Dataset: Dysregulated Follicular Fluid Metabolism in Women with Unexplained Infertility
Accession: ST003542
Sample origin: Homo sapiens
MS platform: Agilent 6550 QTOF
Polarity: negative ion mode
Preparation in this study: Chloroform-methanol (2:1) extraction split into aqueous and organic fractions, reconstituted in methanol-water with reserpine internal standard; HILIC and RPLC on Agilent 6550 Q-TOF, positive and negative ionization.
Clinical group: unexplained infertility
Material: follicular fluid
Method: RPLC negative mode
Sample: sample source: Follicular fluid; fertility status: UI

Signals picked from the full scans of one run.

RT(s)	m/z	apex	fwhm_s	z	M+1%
1266	230.9870	6.1e2	22	-	-
1267	132.8823	3.0e3	14	-	-
1267	135.8937	6.1e2	32	-	-
1267	311.8811	4.0e2	19	-	-
1267	358.9946	3.5e2	11	-	-
1268	155.9082	8.0e2	36	-	-
1268	164.9262	5.6e2	85	-	-
1268	264.7787	4.0e2	9	-	-
1269	230.9019	7.1e2	30	-	-
1269	272.9063	6.6e2	21	-	-
1269	256.7659	5.0e2	26	-	-
1269	260.7834	4.9e2	5	-	-
1269	186.8718	4.5e2	10	-	-
1269	254.9858	4.4e2	11	-	-
1269	125.8723	3.6e2	13	-	-
1270	331.9192	7.5e2	33	-	-
1270	173.8395	5.9e2	12	-	-
1270	253.8251	5.2e2	49	-	-
1271	205.8372	5.5e2	15	-	-
1271	168.9495	5.4e2	16	-	-
1271	204.8238	4.9e2	32	-	-
1271	276.9912	3.3e2	15	-	-
1272	220.9841	5.0e2	47	-	-
1274	232.9234	1.1e3	47	-	-
1274	136.8912	1.1e3	12	-	-
1277	264.7841	5.7e2	10	-	-
1277	248.9936	4.3e2	21	-	-
1277	184.9486	3.4e2	7	-	-
1277	196.9839	3.0e2	11	-	-
1278	157.9060	6.2e2	24	-	-
1278	176.9167	5.7e2	31	-	-
1278	232.9829	4.9e2	27	-	-
1278	268.7952	3.9e2	12	-	-
1279	208.9024	7.3e2	9	-	-
1280	160.9121	5.0e2	10	-	-
1280	408.8995	4.9e2	18	-	-
1280	186.8722	3.9e2	22	-	-
1281	158.8929	7.9e2	5	-	-
1281	180.9881	7.6e2	9	-	-
1281	180.8573	3.7e2	25	-	-
